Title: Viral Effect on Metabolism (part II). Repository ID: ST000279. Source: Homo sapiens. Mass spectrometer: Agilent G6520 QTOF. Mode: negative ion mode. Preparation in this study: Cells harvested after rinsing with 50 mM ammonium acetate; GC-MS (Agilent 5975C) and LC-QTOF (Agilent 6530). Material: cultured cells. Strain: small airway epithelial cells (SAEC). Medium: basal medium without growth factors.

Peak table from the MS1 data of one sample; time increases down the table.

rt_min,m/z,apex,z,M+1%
33.57,409.199,1.1e3,-,-
33.59,235.045,1.4e3,-,-
33.59,145.033,1.3e3,-,-
33.61,383.123,1.6e3,-,-
33.61,234.049,1.5e3,-,-
33.61,608.381,1.4e3,-,-
33.61,366.150,1.2e3,-,-
33.64,366.107,1.2e3,-,-
33.66,344.996,1.5e3,-,-
33.66,372.109,1.2e3,-,-
33.67,178.045,1.2e3,-,-
33.69,254.022,1.8e3,-,-
33.69,287.099,1.7e3,-,-
33.69,449.281,1.2e3,-,-
33.71,235.042,1.6e3,-,-
33.72,267.146,1.6e3,-,-
33.74,307.014,2.2e3,-,-
33.76,461.291,1.9e3,-,-
33.76,434.286,1.3e3,-,-
33.76,212.073,1.1e3,-,-
33.77,327.018,2.5e3,-,-
33.77,287.103,1.6e3,-,-
33.77,390.249,1.4e3,-,-
33.77,404.234,1.2e3,-,-
33.79,321.212,1.4e3,-,-
33.81,276.049,1.8e3,-,-
33.81,221.032,1.8e3,-,-
33.81,287.046,1.3e3,-,-
33.82,388.137,1.2e3,-,-
33.82,419.236,1.1e3,-,-
33.86,347.084,1.2e3,-,-
33.87,194.987,1.6e3,-,-
33.87,210.920,1.2e3,-,-
33.92,391.234,1.3e3,-,-
33.92,434.282,1.3e3,-,-
33.94,277.058,1.3e3,-,-
33.96,287.099,2.0e3,-,-
33.96,156.951,1.4e3,-,-
33.97,339.200,1.2e3,-,-
33.99,132.936,1.4e3,-,-
